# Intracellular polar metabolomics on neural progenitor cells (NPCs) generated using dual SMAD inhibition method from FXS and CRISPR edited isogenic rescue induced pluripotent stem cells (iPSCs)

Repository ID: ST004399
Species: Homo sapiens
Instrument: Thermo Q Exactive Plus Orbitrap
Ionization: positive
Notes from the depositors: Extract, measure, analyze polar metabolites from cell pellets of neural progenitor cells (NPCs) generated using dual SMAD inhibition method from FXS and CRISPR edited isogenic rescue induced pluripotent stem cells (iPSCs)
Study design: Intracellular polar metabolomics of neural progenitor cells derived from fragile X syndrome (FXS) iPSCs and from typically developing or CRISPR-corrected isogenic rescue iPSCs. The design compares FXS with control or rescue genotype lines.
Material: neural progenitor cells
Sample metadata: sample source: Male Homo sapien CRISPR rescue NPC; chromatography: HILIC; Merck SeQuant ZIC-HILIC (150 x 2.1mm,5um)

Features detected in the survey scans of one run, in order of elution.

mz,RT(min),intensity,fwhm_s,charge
368.229,2.47,6.2e5,11,-
460.275,2.47,4.2e5,39,-
430.264,2.47,2.6e5,50,-
194.092,2.47,1.1e5,10,-
416.248,2.50,6.0e5,43,-
372.222,2.50,5.6e5,73,1
504.301,2.50,3.6e5,27,-
548.327,2.50,2.6e5,30,-
237.196,2.50,2.0e5,86,-
369.351,2.50,1.7e5,20,-
161.165,2.50,1.6e5,69,-
481.204,2.50,1.6e5,36,-
225.131,2.50,1.1e5,21,-
159.113,2.52,5.4e5,21,-
235.111,2.52,4.3e5,49,-
192.138,2.52,2.5e5,34,-
212.118,2.52,2.4e5,146,-
217.999,2.52,2.3e5,9,-
174.149,2.52,1.8e5,14,-
219.996,2.52,1.4e5,10,-
525.230,2.52,1.3e5,32,-
178.133,2.52,1.1e5,7,-
149.074,2.52,1.0e5,10,-
186.058,2.54,4.1e5,29,-
204.138,2.54,1.4e5,23,-
569.256,2.54,1.1e5,34,-
204.069,2.57,1.8e5,27,-
702.542,2.57,1.1e5,9,-
705.387,2.61,9.5e4,11,-
181.026,2.66,2.9e5,13,-
281.116,2.66,2.9e5,33,-
824.554,2.66,6.1e4,9,-
247.166,2.69,4.4e5,26,-
186.112,2.69,1.8e5,36,-
138.091,2.71,2.5e5,14,-
630.617,2.71,1.3e5,30,-
332.331,2.73,2.3e5,27,-
267.144,2.73,1.9e5,98,-
437.178,2.73,1.8e5,70,-
565.362,2.73,9.2e4,37,-
